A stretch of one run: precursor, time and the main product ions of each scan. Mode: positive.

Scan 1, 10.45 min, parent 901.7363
| m/z | Rel. Int. |
| --- | --- |
| 245.226 | 65 |
| 246.230 | 30 |
| 263.237 | 130 |
| 264.241 | 50 |
| 265.252 | 68 |
| 266.256 | 33 |
| 339.288 | 207 |
| 340.292 | 136 |
| 549.486 | 31 |
| 550.488 | 119 |
| 574.488 | 28 |
| 575.500 | 264 |
| 576.503 | 408 |
| 577.516 | 95 |
| 578.518 | 158 |
| 600.597 | 21 |
| 601.514 | 769 |
| 602.517 | 1000 |
| 603.529 | 798 |
| 604.532 | 927 |
| 627.531 | 79 |
| 628.535 | 187 |
| 629.547 | 275 |
| 630.549 | 444 |
| 656.566 | 60 |
| 866.762 | 168 |
| 884.771 | 689 |
| 898.920 | 80 |

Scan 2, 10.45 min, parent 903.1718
| m/z | Rel. Int. |
| --- | --- |
| 263.238 | 33 |
| 264.240 | 30 |
| 265.252 | 31 |
| 339.289 | 58 |
| 340.294 | 80 |
| 341.297 | 29 |
| 550.490 | 39 |
| 551.493 | 34 |
| 575.501 | 63 |
| 576.506 | 166 |
| 577.510 | 190 |
| 578.518 | 63 |
| 579.523 | 52 |
| 601.517 | 266 |
| 602.520 | 797 |
| 603.524 | 1000 |
| 604.534 | 717 |
| 605.539 | 807 |
| 606.544 | 48 |
| 628.535 | 48 |
| 629.544 | 106 |
| 630.552 | 149 |
| 631.555 | 192 |
| 867.766 | 65 |
| 885.778 | 329 |
| 886.785 | 28 |
| 899.916 | 27 |

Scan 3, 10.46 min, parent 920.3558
| m/z | Rel. Int. |
| --- | --- |
| 88.115 | 46 |
| 102.127 | 25 |
| 605.546 | 27 |
| 613.488 | 10 |
| 613.889 | 125 |
| 613.928 | 10 |
| 614.896 | 317 |
| 614.931 | 30 |
| 615.500 | 10 |
| 615.897 | 430 |
| 616.915 | 13 |
| 917.788 | 19 |
| 920.359 | 1000 |

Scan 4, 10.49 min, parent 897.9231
| m/z | Rel. Int. |
| --- | --- |
| 88.117 | 217 |
| 264.265 | 177 |
| 339.287 | 216 |
| 551.502 | 275 |
| 552.507 | 610 |
| 573.486 | 201 |
| 574.494 | 596 |
| 575.482 | 577 |
| 575.534 | 281 |
| 598.489 | 369 |
| 599.502 | 263 |
| 599.524 | 205 |
| 601.506 | 566 |
| 603.553 | 329 |
| 613.623 | 249 |
| 615.540 | 822 |
| 627.532 | 489 |
| 628.511 | 420 |
| 629.550 | 870 |
| 655.555 | 171 |
| 703.623 | 178 |
| 867.718 | 197 |
| 879.766 | 199 |
| 879.821 | 199 |
| 880.742 | 199 |
| 881.766 | 298 |
| 897.920 | 1000 |

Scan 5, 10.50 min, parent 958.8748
| m/z | Rel. Int. |
| --- | --- |
| 88.114 | 140 |
| 102.128 | 53 |
| 577.515 | 7 |
| 578.532 | 5 |
| 603.526 | 6 |
| 675.519 | 8 |
| 941.922 | 9 |
| 958.871 | 1000 |

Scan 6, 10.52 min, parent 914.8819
| m/z | Rel. Int. |
| --- | --- |
| 339.289 | 43 |
| 563.502 | 63 |
| 577.515 | 80 |
| 589.517 | 283 |
| 591.531 | 140 |
| 601.516 | 82 |
| 603.532 | 544 |
| 615.532 | 1000 |
| 617.548 | 127 |
| 627.531 | 63 |
| 629.548 | 243 |
| 641.547 | 64 |
| 643.558 | 47 |
| 655.562 | 29 |
| 879.768 | 51 |
| 896.867 | 45 |
| 897.784 | 274 |

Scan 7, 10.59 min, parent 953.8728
| m/z | Rel. Int. |
| --- | --- |
| 205.195 | 28 |
| 271.243 | 43 |
| 289.252 | 55 |
| 339.289 | 93 |
| 340.293 | 51 |
| 365.306 | 38 |
| 575.499 | 44 |
| 576.505 | 70 |
| 577.517 | 35 |
| 578.521 | 57 |
| 601.518 | 45 |
| 602.520 | 79 |
| 603.532 | 151 |
| 604.535 | 251 |
| 627.532 | 170 |
| 628.535 | 333 |
| 629.548 | 536 |
| 630.552 | 1000 |
| 632.566 | 49 |
| 653.548 | 215 |
| 654.551 | 479 |
| 655.564 | 51 |
| 656.570 | 102 |
| 680.565 | 51 |
| 682.583 | 49 |
| 918.798 | 76 |
| 936.806 | 635 |
| 950.786 | 36 |

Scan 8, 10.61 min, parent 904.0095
| m/z | Rel. Int. |
| --- | --- |
| 265.251 | 63 |
| 266.256 | 32 |
| 339.288 | 55 |
| 340.292 | 35 |
| 575.501 | 20 |
| 576.505 | 48 |
| 577.516 | 170 |
| 578.518 | 250 |
| 602.520 | 33 |
| 602.605 | 23 |
| 603.529 | 837 |
| 604.533 | 1000 |
| 605.551 | 83 |
| 605.948 | 30 |
| 606.149 | 59 |
| 606.536 | 95 |
| 629.547 | 112 |
| 630.550 | 222 |
| 631.565 | 22 |
| 632.566 | 59 |
| 868.779 | 35 |
| 886.787 | 310 |
| 900.929 | 45 |

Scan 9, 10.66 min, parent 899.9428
| m/z | Rel. Int. |
| --- | --- |
| 265.259 | 63 |
| 271.239 | 58 |
| 289.255 | 101 |
| 313.275 | 87 |
| 339.286 | 131 |
| 549.484 | 60 |
| 574.493 | 77 |
| 575.503 | 354 |
| 576.504 | 564 |
| 577.518 | 1000 |
| 578.520 | 109 |
| 599.493 | 89 |
| 599.520 | 75 |
| 600.504 | 269 |
| 601.518 | 701 |
| 602.523 | 200 |
| 603.534 | 553 |
| 604.531 | 82 |
| 617.549 | 217 |
| 626.518 | 99 |
| 627.529 | 237 |
| 628.531 | 174 |
| 629.549 | 195 |
| 630.564 | 60 |
| 882.745 | 159 |
| 882.781 | 55 |
| 883.768 | 125 |
| 883.797 | 69 |

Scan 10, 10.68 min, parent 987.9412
| m/z | Rel. Int. |
| --- | --- |
| 88.114 | 454 |
| 89.116 | 45 |
| 102.129 | 1000 |
| 103.132 | 116 |
| 603.539 | 85 |
| 629.552 | 79 |
| 631.571 | 44 |

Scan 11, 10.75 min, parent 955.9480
| m/z | Rel. Int. |
| --- | --- |
| 265.252 | 44 |
| 289.253 | 60 |
| 299.274 | 52 |
| 317.284 | 95 |
| 318.288 | 53 |
| 339.290 | 136 |
| 340.294 | 78 |
| 343.300 | 44 |
| 577.518 | 258 |
| 578.521 | 370 |
| 603.533 | 503 |
| 604.536 | 690 |
| 627.534 | 127 |
| 628.537 | 235 |
| 629.550 | 193 |
| 630.552 | 345 |
| 631.565 | 409 |
| 632.567 | 673 |
| 654.550 | 49 |
| 655.563 | 631 |
| 656.566 | 977 |
| 658.585 | 72 |
| 681.579 | 108 |
| 682.583 | 264 |
| 684.600 | 44 |
| 920.813 | 212 |
| 938.821 | 1000 |
| 952.794 | 68 |

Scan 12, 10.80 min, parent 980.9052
| m/z | Rel. Int. |
| --- | --- |
| 245.226 | 30 |
| 259.240 | 21 |
| 265.252 | 30 |
| 317.280 | 26 |
| 325.288 | 64 |
| 339.288 | 141 |
| 343.299 | 118 |
| 601.517 | 26 |
| 603.532 | 942 |
| 605.544 | 49 |
| 627.534 | 68 |
| 629.548 | 336 |
| 631.561 | 54 |
| 653.546 | 48 |
| 655.563 | 306 |
| 657.578 | 273 |
| 679.563 | 30 |
| 681.577 | 1000 |
| 683.592 | 49 |
| 699.591 | 20 |
| 707.594 | 65 |
| 709.607 | 32 |
| 945.820 | 91 |
| 963.833 | 884 |
| 977.717 | 59 |

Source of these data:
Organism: Homo sapiens
Sample: dose: 200 uM; time: 24 hours; material: cells; medium: delipidated serum DMEM; treatment: BSA-oleic acid; method: positive mode QTOF; strain: HuH-7_Lok; genotype: TM6SF2 wild type overexpression
Title: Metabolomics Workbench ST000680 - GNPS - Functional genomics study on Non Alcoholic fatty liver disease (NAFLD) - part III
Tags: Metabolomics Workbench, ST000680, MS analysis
